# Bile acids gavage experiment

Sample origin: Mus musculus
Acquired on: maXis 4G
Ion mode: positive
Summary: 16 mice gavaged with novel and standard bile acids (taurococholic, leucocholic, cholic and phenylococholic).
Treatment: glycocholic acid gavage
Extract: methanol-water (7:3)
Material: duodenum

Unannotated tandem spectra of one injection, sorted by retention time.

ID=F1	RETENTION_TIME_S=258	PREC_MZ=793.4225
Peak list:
147.1165=4
148.0058=4
185.0919=5
187.0778=4
187.1053=11
203.0989=9
229.1472=4
244.1201=5
337.2437=5
338.2542=6
462.2709=26
463.2678=8
480.2259=10
480.2769=100
481.2794=34
482.2830=12
496.2724=6
497.2693=5
498.2910=23
499.2828=11
514.2823=8
516.2953=17
520.2877=5
532.2827=8
533.3240=4
538.2784=30
539.2847=12
540.2806=6
$$$$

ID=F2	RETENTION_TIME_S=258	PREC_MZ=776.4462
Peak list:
126.0220=4
337.2513=3
355.2610=2
462.2651=21
463.2683=7
464.2677=2
480.2756=100
481.2782=34
482.2775=11
483.2798=2
496.2684=1
498.2860=24
499.2902=8
500.2858=2
516.2969=10
517.2988=3
$$$$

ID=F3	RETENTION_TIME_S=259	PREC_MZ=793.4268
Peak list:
126.0213=6
187.1069=11
203.1013=13
215.1335=5
231.1759=3
429.2757=4
462.2645=20
463.2630=12
464.2665=7
478.2618=7
480.2185=4
480.2751=100
481.2142=5
481.2760=28
482.2748=12
496.2931=3
498.2903=27
499.2994=5
514.2827=4
515.2802=5
516.2988=7
517.2818=4
532.3008=5
534.3400=4
538.2776=35
539.2871=10
540.2718=4
554.2645=4
$$$$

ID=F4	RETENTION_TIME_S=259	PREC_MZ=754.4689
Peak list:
126.0219=13
155.0837=17
156.0829=8
173.1273=7
199.1763=11
203.1020=13
205.0917=7
227.0990=11
227.1744=34
228.1789=9
229.1516=6
243.1345=14
256.1306=7
257.1326=6
258.1012=7
284.1249=22
285.1294=8
302.1287=6
311.1660=6
397.2121=12
415.2137=100
416.2221=35
480.2738=19
487.2422=6
528.2897=13
602.2889=6
623.3602=7
754.4641=9
$$$$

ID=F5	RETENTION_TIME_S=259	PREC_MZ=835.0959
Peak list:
120.0798=4
155.0894=4
203.1002=100
204.1037=17
215.1343=7
229.1505=6
245.1270=8
247.1157=5
293.1161=4
302.0894=4
334.1503=4
350.1665=10
364.7377=4
462.2680=15
463.2766=7
480.2781=41
481.2784=11
482.2757=4
496.2603=5
498.2785=11
566.2332=4
574.3270=8
582.3213=4
613.2909=4
694.2873=4
703.3068=4
751.5095=4
833.4453=4
$$$$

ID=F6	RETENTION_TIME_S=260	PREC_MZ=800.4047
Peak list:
126.0206=5
175.1507=5
187.1103=7
204.0891=6
229.1553=18
230.1004=4
242.1542=7
337.2485=7
346.1242=4
462.2642=29
463.2739=8
469.2924=5
476.2679=5
480.2784=100
481.2765=34
482.2746=11
496.2777=10
498.2877=26
516.1656=7
516.3007=5
517.1995=5
533.3023=5
538.2852=12
539.2720=5
540.2925=5
544.3388=5
572.2980=12
798.3878=5
$$$$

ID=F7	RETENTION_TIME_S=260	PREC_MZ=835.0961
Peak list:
120.0806=5
126.0254=11
187.1053=4
203.1026=100
204.1084=6
260.1126=5
293.0952=4
317.1543=4
317.2101=4
337.2495=5
345.1436=4
350.1663=5
351.1653=7
373.2809=4
387.2032=4
443.1541=4
462.2657=27
480.1887=4
480.2804=45
481.2791=12
482.2821=4
496.2585=5
498.2832=17
500.2750=5
538.2849=5
560.3076=4
576.8060=4
580.7440=5
$$$$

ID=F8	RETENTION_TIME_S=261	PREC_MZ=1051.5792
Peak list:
462.2635=14
463.2563=4
480.2761=100
481.2786=35
482.2789=8
496.2631=6
498.2898=29
499.2888=19
514.2747=15
515.2864=6
516.2932=61
517.2998=16
518.2938=10
532.2946=17
533.3246=22
534.3224=9
536.2631=16
537.2703=11
538.2817=49
539.2754=13
1029.5723=4
1031.5881=81
1032.5067=4
1032.5947=58
1033.5970=26
1034.5903=9
1035.5812=5
1048.6045=6
$$$$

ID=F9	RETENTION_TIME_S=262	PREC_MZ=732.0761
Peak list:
86.0939=2
126.0237=2
132.1023=3
147.0785=5
157.1290=4
214.1190=6
215.0981=2
226.1166=3
227.1031=3
233.1460=3
244.0858=3
244.1275=100
245.1270=14
263.1359=3
315.1598=11
328.1873=4
337.2505=3
374.7003=3
391.1928=2
443.2076=2
462.2639=4
472.2972=3
480.2819=5
481.2791=3
538.2703=3
586.2829=5
598.3651=2
699.3515=2
$$$$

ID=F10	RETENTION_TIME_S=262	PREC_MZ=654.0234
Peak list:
86.0985=8
129.1024=3
136.0750=24
185.1617=4
187.1431=25
215.1373=29
217.1308=6
227.0970=3
229.1530=8
245.1289=4
260.2008=6
263.1373=100
264.1414=7
358.1856=3
394.1422=14
463.2890=5
486.2883=9
487.3058=4
488.2902=5
491.1931=3
526.3231=4
551.2022=4
552.2038=4
569.2035=7
570.2097=6
571.2209=4
572.2204=9
574.2151=3
$$$$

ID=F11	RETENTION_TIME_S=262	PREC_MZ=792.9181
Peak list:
126.0204=13
203.0986=6
215.1410=17
217.1359=5
337.2547=5
355.2520=5
386.2488=5
413.2182=6
429.2599=5
462.2637=42
463.2772=14
465.2772=5
478.2672=11
480.1541=5
480.2102=7
480.2776=100
481.2767=29
482.2732=12
483.2835=10
496.2655=12
498.2855=33
499.2847=13
514.2936=8
516.2925=23
517.2888=6
536.2568=9
538.2798=40
539.2905=18
$$$$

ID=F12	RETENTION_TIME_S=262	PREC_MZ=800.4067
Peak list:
126.0183=5
161.1357=3
205.0918=3
229.1470=7
263.1411=3
283.1198=3
337.2524=6
355.2616=4
374.2744=3
429.2390=8
462.2644=17
463.2639=5
476.2569=3
478.2719=4
480.2278=3
480.2737=100
481.2801=33
482.2901=8
496.2669=11
498.2908=14
499.2979=5
516.2867=7
520.2726=4
533.2721=3
538.2864=16
540.2816=5
542.3181=22
798.3605=3
$$$$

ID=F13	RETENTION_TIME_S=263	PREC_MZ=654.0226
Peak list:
120.0823=6
126.0229=7
136.0749=35
143.1165=6
187.1448=29
197.1324=5
215.1377=28
216.1484=6
227.1051=9
229.1505=8
245.1406=6
260.1982=21
263.1373=100
279.1377=9
337.2523=7
388.2289=7
394.1433=12
486.2764=7
486.3090=8
487.2938=10
533.1865=6
552.2021=9
569.2038=20
570.2146=10
572.2178=23
573.2245=12
574.2230=7
587.2394=6
$$$$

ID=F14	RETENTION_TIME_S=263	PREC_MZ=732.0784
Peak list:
86.0991=8
126.0212=7
147.0781=11
169.0973=7
201.1236=5
215.1390=8
217.0817=5
226.1160=8
227.0956=7
229.1528=7
242.1872=5
244.0829=6
244.1273=100
245.1312=19
258.1489=6
272.1592=10
315.1689=18
328.1953=7
337.2445=12
357.1857=7
462.2641=19
480.2762=29
481.2874=5
498.2840=5
538.2659=7
586.2861=7
598.3346=6
730.4492=6
$$$$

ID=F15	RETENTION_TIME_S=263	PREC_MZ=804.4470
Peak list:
86.0986=11
120.0785=10
126.0230=36
157.0982=8
186.1241=7
187.1064=20
227.1741=10
229.1530=16
263.1370=42
309.2477=9
316.1495=66
317.1487=11
337.2487=16
355.2499=8
401.2340=13
429.2325=100
430.2394=15
462.2602=28
463.2653=8
464.2646=8
480.2824=35
481.2862=20
482.2782=8
498.2818=9
538.2834=15
540.2922=9
542.3183=33
543.3213=12
$$$$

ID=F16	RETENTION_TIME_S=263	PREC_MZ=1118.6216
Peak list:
147.0769=5
187.1031=5
245.1094=4
326.2423=8
390.2345=9
425.3062=9
462.2703=10
463.2556=5
478.2665=4
480.2798=24
481.2839=10
482.2806=4
496.2664=4
498.2744=5
499.3040=4
531.2565=100
532.2581=36
538.2683=8
588.3546=9
588.3869=9
589.3767=5
694.3208=21
695.3068=7
871.5027=4
942.7859=5
972.5330=5
973.5438=5
1118.6243=68
$$$$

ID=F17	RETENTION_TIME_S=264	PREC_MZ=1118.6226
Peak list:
284.1441=6
337.2466=4
340.1504=4
354.2439=4
385.1844=5
425.3124=9
462.2598=7
480.2792=21
481.2763=7
482.2782=7
489.3035=4
496.2710=8
498.2843=5
513.2455=5
516.2900=4
531.2524=100
532.2573=28
533.2603=4
588.3627=8
589.3883=4
603.3219=5
694.3226=27
695.3194=6
793.4130=4
794.4154=4
943.4369=6
972.5526=5
1118.6329=41
$$$$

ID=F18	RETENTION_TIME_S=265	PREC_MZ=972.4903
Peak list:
86.0974=13
215.1450=7
227.1794=7
332.1589=9
337.2568=7
355.2606=10
388.0966=22
431.1873=30
442.2161=8
462.2638=20
480.2777=40
481.2838=16
496.2704=10
501.1820=28
516.2931=12
538.2764=11
544.3432=8
572.2183=63
573.2253=17
643.2546=100
644.2621=27
645.2596=14
756.3387=42
757.3414=28
855.4117=21
857.4254=12
954.4937=7
965.6844=9
$$$$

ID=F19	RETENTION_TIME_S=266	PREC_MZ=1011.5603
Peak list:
86.0977=3
126.0237=5
208.0665=4
217.1187=4
229.1459=4
266.1554=4
288.1166=3
337.2383=3
353.2458=4
358.2089=3
460.2450=4
462.2622=11
463.2698=7
465.2721=4
478.2586=14
479.2677=7
480.2776=45
481.2781=15
482.2731=4
496.2710=100
497.2724=24
498.2835=30
499.2952=5
516.2957=3
538.2854=4
887.5501=3
1009.4781=3
1011.5627=5
$$$$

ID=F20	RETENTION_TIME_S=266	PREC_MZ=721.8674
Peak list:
147.0793=7
156.0788=5
173.0962=6
187.1119=8
200.1485=5
229.1525=19
242.1463=5
243.1316=6
244.1274=100
245.0834=7
245.1316=25
263.1414=10
264.1354=6
276.1179=5
338.6960=6
342.1799=5
348.2011=5
355.2618=10
393.2195=6
427.2539=5
461.2523=8
462.2605=11
478.2555=15
480.2721=20
482.2928=5
486.2603=5
505.2679=6
538.2944=6
$$$$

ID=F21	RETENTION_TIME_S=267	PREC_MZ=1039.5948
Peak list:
320.2466=9
462.2606=12
478.2587=10
480.2777=82
481.2856=27
482.2743=14
496.2691=100
497.2729=33
498.2777=42
499.2708=10
514.2719=12
516.2958=18
517.2941=14
531.3031=15
533.2990=14
536.2584=16
538.2821=20
539.2929=9
553.2515=9
1011.5553=19
1012.5771=13
1013.5673=19
1029.5972=15
1031.5789=41
1032.5846=27
1033.6073=20
1034.6049=12
1036.5967=9
$$$$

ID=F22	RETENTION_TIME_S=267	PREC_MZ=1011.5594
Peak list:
120.0845=5
126.0247=9
143.1187=4
147.1104=3
245.1850=3
263.1439=3
364.1858=3
453.2844=4
460.2485=4
462.2622=20
463.2635=5
464.2624=6
465.2799=4
478.2594=27
479.2558=4
480.2769=35
481.2789=9
482.2874=9
496.2714=100
497.2742=26
498.2868=28
499.2832=8
722.3950=3
767.7117=3
886.5572=6
887.5598=5
1009.3856=3
1011.5672=5
$$$$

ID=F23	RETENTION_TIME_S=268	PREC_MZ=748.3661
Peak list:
126.0230=10
129.1014=14
136.0722=12
148.1126=9
159.0981=23
185.1267=22
187.1086=15
215.1354=13
217.1312=12
227.1792=12
228.1391=8
229.1187=8
245.1028=9
253.1000=8
263.1367=100
269.1220=8
302.1087=35
303.1169=11
319.2407=8
343.1357=9
360.1641=9
366.1806=8
373.1470=13
378.1599=18
423.2834=9
480.2749=9
486.2325=14
748.3713=8
$$$$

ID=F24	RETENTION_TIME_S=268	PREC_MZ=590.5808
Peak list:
84.0832=5
86.0982=6
116.0732=6
187.1433=16
202.0886=6
215.1389=9
217.1319=15
227.0994=5
227.1763=5
229.1136=6
229.1576=6
230.1655=5
233.1662=5
245.1294=7
261.1543=6
263.1354=6
264.1380=8
314.1718=5
342.2310=5
343.1637=100
344.1710=51
345.1738=7
443.2749=5
466.2338=12
467.2361=5
468.2431=29
469.2504=28
552.2376=6
$$$$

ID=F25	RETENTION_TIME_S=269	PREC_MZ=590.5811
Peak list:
86.0976=23
120.0811=15
159.0891=22
187.1446=34
203.1023=14
213.1591=20
215.1402=25
219.1478=11
227.0731=11
227.1040=14
229.1576=21
230.1567=22
233.1631=12
245.1326=17
245.1789=12
263.1365=29
272.1161=17
277.1501=13
342.1158=11
343.1605=100
344.1650=48
345.1740=11
358.1787=11
377.2237=19
467.2458=11
468.2514=37
469.2496=29
552.2316=22
$$$$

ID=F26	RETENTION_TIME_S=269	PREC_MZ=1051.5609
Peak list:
243.1705=12
462.2692=14
464.2838=17
478.2657=16
480.2757=55
481.2794=19
482.2784=11
496.2714=98
497.2807=38
498.2829=31
516.2972=39
518.2518=52
519.2568=13
531.2886=10
536.2639=35
537.2366=10
537.2677=23
538.2812=100
539.2897=28
1012.5663=10
1013.5503=18
1014.5639=10
1015.5979=13
1031.5985=44
1032.5946=14
1033.5815=20
1033.6348=18
1034.5580=13
$$$$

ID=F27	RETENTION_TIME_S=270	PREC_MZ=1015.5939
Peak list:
126.0216=5
175.1489=3
337.2540=3
339.2677=3
355.2634=3
460.2702=3
462.2621=21
463.2714=10
464.2805=92
465.2846=26
466.2840=8
478.2643=11
479.2644=4
480.2764=100
481.2788=30
482.2869=26
483.3004=4
496.2705=75
497.2768=26
498.2852=38
499.2956=10
500.3062=6
502.3069=3
514.2870=6
516.2970=16
517.2975=5
997.5916=4
1015.5862=4
$$$$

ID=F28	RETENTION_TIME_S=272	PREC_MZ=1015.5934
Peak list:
126.0212=6
161.1305=3
335.2323=4
460.2509=14
461.2531=7
462.2654=30
463.2678=9
464.2794=88
465.2826=25
466.2884=9
478.2626=18
479.2620=6
480.2745=100
481.2790=33
482.2869=27
483.2867=7
496.2698=56
497.2754=30
498.2852=37
499.2841=9
500.3013=11
501.2881=4
514.2847=6
516.2957=9
517.3004=4
538.2804=3
997.5864=3
1015.6071=7
$$$$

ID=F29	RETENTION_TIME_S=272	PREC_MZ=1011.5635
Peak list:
126.0227=11
159.1160=4
335.2388=9
337.2481=10
355.2552=3
373.2744=3
460.2492=34
461.2519=12
462.2646=82
463.2650=25
464.2817=50
465.2782=20
478.2585=53
479.2654=16
480.2736=100
481.2794=26
482.2927=14
496.2698=74
497.2755=24
498.2867=58
499.2866=8
500.2885=7
514.2825=20
515.2975=4
516.2933=24
517.3044=4
538.2809=4
1011.5491=4
$$$$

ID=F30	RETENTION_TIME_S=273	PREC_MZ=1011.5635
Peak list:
335.2346=4
337.2518=12
338.2449=3
353.2469=2
382.2116=2
460.2439=13
461.2618=3
462.2663=100
463.2680=21
464.2808=29
465.2800=5
478.2676=18
479.2640=9
480.2776=80
481.2826=18
482.2848=13
483.2837=2
494.2635=2
496.2712=24
497.2723=8
498.2848=60
499.2916=17
500.3006=4
514.2808=8
515.2746=2
516.2981=28
517.3013=8
1011.5665=2
$$$$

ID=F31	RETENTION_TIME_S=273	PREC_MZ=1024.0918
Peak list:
462.2619=36
463.2732=10
464.2791=6
478.2623=11
479.2723=3
480.2771=47
481.2849=11
482.2797=7
496.2729=17
498.2847=86
499.2901=30
500.3015=9
514.2769=9
515.2849=5
516.2941=100
517.3018=28
518.2920=9
522.2880=4
533.3204=6
538.2742=5
999.6285=4
1011.5807=4
1013.5716=6
1014.5888=3
1015.5977=35
1016.6025=16
1017.6030=9
1022.5053=3
$$$$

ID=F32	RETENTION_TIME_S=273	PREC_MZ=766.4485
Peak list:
199.1818=2
208.0597=3
229.1584=4
337.2508=10
338.2533=3
460.2543=3
462.1863=2
462.2658=100
463.2645=26
464.2729=27
465.2688=7
466.2803=3
478.2650=7
480.2772=83
481.2794=28
482.2868=11
496.2674=3
497.2850=5
498.2872=65
499.2892=24
500.2873=6
514.2785=4
516.2317=2
516.2986=42
517.2548=2
517.3017=16
518.3040=7
538.2789=4
$$$$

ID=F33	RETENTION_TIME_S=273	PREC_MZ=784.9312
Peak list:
337.1916=4
337.2495=11
413.2654=4
462.2651=73
463.2684=16
464.2753=17
466.2719=5
478.2557=4
480.2774=59
481.2780=11
482.2963=4
496.2766=4
498.2881=70
499.2945=20
500.2864=8
516.2559=7
516.2979=27
517.2946=19
518.3009=6
520.2672=19
522.2788=4
533.3235=15
534.3399=5
536.2632=7
537.2733=10
538.2768=100
539.2812=30
540.2858=14
$$$$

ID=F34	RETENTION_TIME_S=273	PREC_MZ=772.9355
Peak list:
319.2417=1
337.2500=10
338.2540=2
460.2528=1
462.2659=100
463.2699=28
464.2708=8
465.2731=2
478.2565=2
479.2628=1
480.2754=72
481.2806=22
482.2754=5
483.2831=1
496.2729=3
498.2869=76
499.2905=21
500.2874=6
501.2921=1
514.2811=3
516.2983=39
517.3020=11
518.2938=2
538.2826=3
$$$$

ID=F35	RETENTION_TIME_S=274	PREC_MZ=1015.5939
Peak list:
126.0219=1
208.0642=1
319.2416=1
337.2540=8
338.2553=1
352.1587=1
460.2550=2
462.2659=100
463.2695=32
464.2763=14
465.2774=3
478.2608=3
479.2692=2
480.1858=1
480.2755=74
481.2773=22
482.2759=4
483.2894=2
496.2745=3
498.2869=68
499.2894=21
500.2860=6
501.3003=1
514.2844=1
516.2969=30
517.2982=9
518.3039=3
1015.5959=3
$$$$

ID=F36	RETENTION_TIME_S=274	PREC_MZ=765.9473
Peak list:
208.0666=2
218.1680=1
337.2517=13
338.2503=5
339.2569=1
460.2454=2
462.2049=4
462.2652=100
463.2688=28
464.2215=2
464.2755=28
465.2792=8
466.2746=2
478.2642=3
480.2759=91
481.2778=20
482.2797=6
483.2939=2
496.2634=3
498.2860=76
499.2888=23
500.2882=8
501.2893=2
514.2869=2
516.2973=42
517.3054=16
518.3030=5
639.3657=1
$$$$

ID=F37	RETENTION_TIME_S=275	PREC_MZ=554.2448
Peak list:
84.0714=5
120.0795=6
148.0000=6
189.0528=5
192.0237=6
201.1708=6
202.0816=5
217.1353=6
223.1030=5
264.1686=6
278.1586=6
300.1134=5
395.2659=7
410.2737=6
501.2142=7
513.1502=5
516.1893=11
536.2270=32
537.2205=10
538.2871=7
551.2863=6
552.2051=7
554.2454=100
$$$$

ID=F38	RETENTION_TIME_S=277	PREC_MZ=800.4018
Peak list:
201.1437=4
213.1690=4
229.1547=4
337.2480=6
427.2079=4
462.2656=100
463.2680=40
464.2797=6
465.2734=8
480.2120=4
480.2764=59
481.2844=20
482.2780=9
498.2867=56
499.2975=12
500.2878=4
516.2936=47
517.2943=14
518.3017=6
519.2982=5
538.2750=7
539.2923=5
540.2910=5
551.1976=9
552.2131=4
560.2621=4
568.3921=5
675.3771=4
$$$$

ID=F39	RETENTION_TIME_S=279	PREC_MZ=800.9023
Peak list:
213.1695=6
263.1476=5
319.2374=5
337.2523=17
374.2750=6
409.2997=5
462.2631=100
463.2651=39
464.2725=15
465.2596=6
480.2709=73
481.2829=26
482.2820=16
498.2878=81
499.2841=24
500.3031=5
512.2957=6
516.2947=57
517.2950=20
518.2943=10
533.1879=8
533.3277=5
534.3207=7
538.2642=14
551.1924=14
552.1995=6
553.1949=6
553.2276=6
$$$$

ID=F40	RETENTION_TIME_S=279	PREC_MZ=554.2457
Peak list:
110.0732=4
142.0813=4
143.1232=4
145.0989=4
146.1228=4
148.0065=5
148.0367=4
150.0636=4
161.1323=4
166.0839=5
167.1683=4
211.0637=4
213.1575=3
229.1132=4
253.1967=8
257.1906=5
281.1862=4
400.2076=4
462.2648=6
484.2466=9
500.2083=6
517.1824=4
518.2201=5
521.2401=4
536.2308=23
537.2355=12
538.2757=8
554.2485=100
$$$$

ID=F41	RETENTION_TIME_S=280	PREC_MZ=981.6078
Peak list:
120.0778=4
126.0217=3
189.1239=3
213.0803=3
246.0030=4
337.2518=13
413.2643=3
430.2863=4
446.2964=5
462.2611=100
463.2655=24
464.2685=6
480.2794=56
481.2710=18
482.2639=7
485.2346=4
498.2870=38
499.2924=9
501.2766=3
516.2998=27
517.3024=7
519.3060=3
538.2809=6
545.2253=4
575.3154=4
641.2575=3
722.8944=3
971.5425=4
$$$$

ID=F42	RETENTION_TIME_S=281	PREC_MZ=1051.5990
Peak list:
337.2513=5
338.2563=3
462.2641=95
463.2684=26
464.2720=9
480.2748=94
481.2802=31
482.2773=10
483.2755=3
498.2851=100
499.2894=37
500.2876=14
501.2823=3
516.2965=98
517.2996=36
518.2941=10
520.2629=4
533.3242=31
534.3292=7
535.3262=5
538.2785=62
539.2831=16
540.2840=4
1013.5900=4
1031.5858=40
1032.5956=31
1033.5907=15
1034.6033=6
$$$$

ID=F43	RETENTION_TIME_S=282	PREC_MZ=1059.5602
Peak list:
368.1783=5
370.1883=5
462.2649=46
463.2667=16
464.2820=6
480.2734=34
481.2803=12
498.2881=50
499.2899=9
516.2982=100
517.3015=25
518.2910=9
533.3209=48
534.3433=16
535.3210=12
538.2840=12
539.2797=12
540.2648=17
1031.5863=49
1032.5890=36
1033.5631=17
1033.6010=13
1034.5876=6
1053.5658=17
1053.6418=5
1054.5674=11
1055.5853=12
1056.5811=7
$$$$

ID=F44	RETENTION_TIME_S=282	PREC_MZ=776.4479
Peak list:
319.2399=1
320.2447=1
337.2505=9
338.2536=2
462.2648=100
463.2679=29
464.2653=9
465.2651=2
480.2758=69
481.2778=20
482.2753=7
483.2798=1
498.2863=65
499.2891=22
500.2893=6
501.2921=1
516.2971=35
517.2999=10
518.2994=5
538.2806=3
539.2866=1
$$$$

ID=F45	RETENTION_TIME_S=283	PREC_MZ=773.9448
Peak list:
319.2389=1
337.2512=10
338.2534=4
420.2175=1
462.2648=100
463.2683=31
464.2687=9
465.2722=2
480.2754=77
481.2789=24
482.2771=7
498.2867=80
499.2897=23
500.2898=6
501.2850=1
516.2960=42
517.2998=13
518.2994=4
538.2755=2
$$$$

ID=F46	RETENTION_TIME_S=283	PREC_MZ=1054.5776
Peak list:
337.2528=11
462.2671=63
463.2672=14
464.2664=12
480.2750=42
481.2823=22
482.2822=10
498.2856=55
499.2905=23
500.2864=13
501.2919=6
516.2979=40
517.3010=21
518.3016=12
519.2936=4
520.2740=8
521.2680=6
533.3253=15
534.3251=6
536.3228=4
538.2791=100
539.2822=23
540.2766=8
1031.5865=14
1032.5983=14
1033.5977=14
1034.5751=6
1054.5812=11
$$$$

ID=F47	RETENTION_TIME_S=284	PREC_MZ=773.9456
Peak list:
337.2500=11
338.2526=3
462.2651=100
463.2688=27
464.2695=9
465.2704=1
480.2759=70
481.2800=20
482.2775=6
483.2740=1
498.2873=64
499.2885=18
500.2862=5
501.2919=1
516.2976=35
517.3010=12
518.3016=3
$$$$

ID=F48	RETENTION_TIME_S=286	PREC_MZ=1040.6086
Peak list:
462.2698=26
463.2660=13
464.2692=7
480.2727=17
481.2769=10
482.2678=5
498.2825=42
499.2853=14
500.2846=4
501.2801=6
516.2943=69
517.2974=21
518.2968=7
519.2935=4
533.2542=4
533.3252=44
534.3331=14
535.3284=4
538.2792=26
539.2714=5
1015.6075=5
1031.5896=100
1032.5946=74
1033.5957=46
1034.5881=8
1035.6045=4
1036.6146=4
1038.5846=5
$$$$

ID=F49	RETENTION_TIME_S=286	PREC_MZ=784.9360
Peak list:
86.0931=6
149.1269=6
213.1625=4
263.1355=5
319.2441=3
337.2502=17
387.2188=13
413.2578=5
462.2070=4
462.2616=59
463.2660=26
464.2628=5
480.1860=4
480.2745=46
481.2864=12
482.2753=9
498.2842=40
499.2969=12
500.3024=9
501.2991=7
502.2476=6
516.2915=36
517.2978=9
520.2683=11
521.2686=4
538.2770=100
539.2665=20
540.2740=14
$$$$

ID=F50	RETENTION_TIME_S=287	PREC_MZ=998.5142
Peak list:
86.0992=2
126.0194=2
289.1798=1
319.2407=3
337.2507=12
338.2589=4
462.1803=2
462.2646=100
463.2684=35
464.2675=12
465.2631=2
465.2978=2
466.2838=1
480.2751=64
481.2812=17
482.2799=7
483.2960=2
498.2177=2
498.2866=41
499.2903=8
500.2890=5
516.2110=2
516.2981=21
517.2991=5
518.2978=1
538.2795=2
655.4039=1
768.5022=2
$$$$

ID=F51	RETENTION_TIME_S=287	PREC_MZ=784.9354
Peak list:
167.0816=6
185.0950=6
223.1338=5
229.1462=6
289.2062=5
337.2473=13
338.2586=12
387.2221=11
413.2646=6
462.2658=100
463.2696=36
464.2657=14
480.2770=56
481.2818=18
482.2769=5
483.2071=5
498.2238=5
498.2875=78
499.2949=11
500.2776=5
503.2611=5
516.2979=41
517.3030=12
520.2597=16
533.3295=5
538.2791=97
539.2819=34
540.2630=7
$$$$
